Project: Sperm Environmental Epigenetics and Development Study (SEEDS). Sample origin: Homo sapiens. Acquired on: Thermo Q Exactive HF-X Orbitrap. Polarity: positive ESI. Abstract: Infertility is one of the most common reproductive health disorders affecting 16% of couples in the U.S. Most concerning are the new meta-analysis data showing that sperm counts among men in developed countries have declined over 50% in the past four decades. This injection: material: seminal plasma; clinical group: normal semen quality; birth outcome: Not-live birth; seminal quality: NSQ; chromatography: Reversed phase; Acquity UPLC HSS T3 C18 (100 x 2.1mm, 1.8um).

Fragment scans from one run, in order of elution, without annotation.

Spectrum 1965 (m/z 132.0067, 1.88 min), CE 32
86.0965 100

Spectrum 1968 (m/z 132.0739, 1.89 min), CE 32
86.0964 100

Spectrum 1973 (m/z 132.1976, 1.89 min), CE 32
86.0965 100
87.1002 4

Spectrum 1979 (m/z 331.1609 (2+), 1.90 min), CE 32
129.1023 100
72.0810 91
88.0399 54
303.1777 45
240.1353 41
373.1712 38
226.1198 36
169.0592 30
390.2022 28
372.1909 27
84.0811 26
262.1398 22
151.0477 20
86.0965 20
285.1655 20
239.1501 18
173.0592 15
209.0923 15
101.0710 15
200.0791 14
145.0596 14
152.0325 14
171.1490 13
132.1029 13
218.0838 12
211.1063 12
150.9685 11
245.1371 11
127.0494 11
157.0988 10
236.2132 10
62.6775 10
95.4935 10

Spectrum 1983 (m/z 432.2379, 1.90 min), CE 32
319.1542 100
301.1440 57
206.0703 20
188.0594 12
170.0488 8
171.0334 7
189.0430 4
224.0819 4
153.0225 3
56.9649 3
337.1643 3
140.0391 2
284.1161 2
302.1300 2
86.0960 2
142.0537 2
432.2423 2
283.1301 1
320.1561 1
72.9597 1
84.9599 1

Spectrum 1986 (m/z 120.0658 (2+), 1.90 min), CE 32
74.0601 100
56.0498 40
102.0551 36
84.9598 32
103.0541 12
111.0234 11
93.0699 11
92.0578 7
91.0543 7
97.0075 7
84.0444 5
78.9972 4
102.9703 4
71.9292 3
93.0124 3
72.9373 3
57.0338 3
59.1315 2
58.9429 2
149.0063 2

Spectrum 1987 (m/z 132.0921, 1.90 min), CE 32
86.0965 100

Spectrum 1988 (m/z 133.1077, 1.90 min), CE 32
87.1001 100
86.0965 23
133.1059 4
96.9941 2
77.0660 1

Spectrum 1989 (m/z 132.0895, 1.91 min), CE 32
86.0965 100

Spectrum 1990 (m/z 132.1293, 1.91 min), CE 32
86.0964 100
87.1003 3

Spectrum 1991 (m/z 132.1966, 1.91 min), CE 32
86.0965 100
87.1002 4

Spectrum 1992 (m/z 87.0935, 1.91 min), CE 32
70.0733 100
54.0060 69
69.0703 60
53.0028 48

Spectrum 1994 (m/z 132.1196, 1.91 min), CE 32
86.0964 100
87.1002 3

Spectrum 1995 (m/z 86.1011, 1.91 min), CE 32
53.0027 100
69.0704 61
78.1622 31
78.2153 30

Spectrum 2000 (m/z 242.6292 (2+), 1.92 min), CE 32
104.1070 100
110.0712 29
86.0961 27
183.9124 22
229.0045 14
173.1281 11
156.0790 8
201.9193 7
227.9344 7
249.0962 7
60.5361 6
84.0810 6
265.9083 6
145.8871 6
108.1453 5
187.6185 5

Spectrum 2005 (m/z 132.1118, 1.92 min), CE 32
86.0965 100

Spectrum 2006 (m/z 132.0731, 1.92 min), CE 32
86.0965 100

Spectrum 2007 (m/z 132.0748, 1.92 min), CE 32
86.0965 100

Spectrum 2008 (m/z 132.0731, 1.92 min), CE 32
86.0965 100

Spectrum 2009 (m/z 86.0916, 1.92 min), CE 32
69.0700 100
53.0027 78
65.9641 49
56.9867 44

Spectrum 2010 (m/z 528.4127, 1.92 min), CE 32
176.0659 100
203.9312 19
172.2342 17
102.5330 16
212.2933 15
182.8671 14

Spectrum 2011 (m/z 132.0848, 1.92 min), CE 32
86.0965 100
87.1000 2

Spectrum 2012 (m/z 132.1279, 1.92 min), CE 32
86.0965 100
87.1002 2

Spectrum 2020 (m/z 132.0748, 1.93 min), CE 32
86.0965 100

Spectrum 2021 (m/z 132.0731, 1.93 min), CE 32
86.0965 100
87.0995 1

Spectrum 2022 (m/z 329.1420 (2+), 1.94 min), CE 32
176.0658 100
329.1394 11
129.1025 4
176.0389 2
72.0808 2
84.0443 2
258.1443 2
86.0965 2
84.0808 2
132.1021 2
355.1584 2
98.9842 2
216.0579 1
130.0863 1
240.1353 1
311.1102 1

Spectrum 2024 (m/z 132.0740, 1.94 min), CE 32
86.0964 100
87.1002 1

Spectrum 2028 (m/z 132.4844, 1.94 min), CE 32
86.0965 100
87.1002 6

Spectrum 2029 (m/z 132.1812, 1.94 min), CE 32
86.0965 100
87.1006 3

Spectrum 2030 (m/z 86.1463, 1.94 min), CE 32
69.0698 100
53.0026 84
78.3814 44
65.6648 40

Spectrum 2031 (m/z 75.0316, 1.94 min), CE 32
57.0338 100
56.9427 59
72.9370 40
57.0530 28
56.9650 23
58.0290 20
55.0544 17
58.0371 16
55.9344 9

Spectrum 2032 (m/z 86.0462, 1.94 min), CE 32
53.0029 100
69.0697 71
55.2631 30

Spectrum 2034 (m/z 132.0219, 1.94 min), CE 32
86.0965 100

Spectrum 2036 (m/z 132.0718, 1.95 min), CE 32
86.0964 100

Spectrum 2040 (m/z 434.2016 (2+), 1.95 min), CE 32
434.2022 100
129.1023 64
110.0715 62
84.0807 22
425.2003 18
425.6906 16
240.1335 16
84.0446 14
360.6734 13
239.1135 11
374.6707 10
257.1250 9
355.1605 9
383.6807 9
221.1040 8
120.0653 7
321.1581 7
222.1238 7
416.6859 5
375.1671 5
352.1663 5
133.0606 5
628.2637 5
303.1490 5
74.0601 5
403.2042 5
101.0707 5
249.0999 4
337.1496 4
244.0930 4
496.2171 4
102.0551 4
139.0873 4
629.2662 4
368.1632 3
367.1776 3

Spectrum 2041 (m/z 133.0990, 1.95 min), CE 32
87.1001 100
86.0965 22
56.8916 2

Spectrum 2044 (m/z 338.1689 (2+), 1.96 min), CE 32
258.1448 100
84.0444 88
72.0809 79
129.1023 75
355.1611 61
147.1130 57
130.0863 39
84.0809 34
257.1620 25
226.0134 25
102.0552 24
101.0711 22
431.2640 22
275.1730 20
181.0608 19
284.0862 18
218.0771 16
240.1361 15
86.0968 13
227.0669 13
273.6461 13
157.0975 12
383.1591 11
70.0286 11
259.1484 10
320.6531 9
129.0666 9
226.1183 9
239.1522 9
356.1557 8
546.2847 8
374.2409 8
492.4741 7
182.0457 7
159.1778 6
52.9322 6

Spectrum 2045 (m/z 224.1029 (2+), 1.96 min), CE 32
226.0434 100
228.0219 9
227.0406 8
208.0332 7
210.0114 3
221.1041 2
110.0712 1
136.0754 1
228.9992 1
249.0992 1
207.0298 1

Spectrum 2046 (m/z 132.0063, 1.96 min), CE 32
86.0964 100

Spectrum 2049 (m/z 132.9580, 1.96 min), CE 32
87.1001 100
86.0965 64
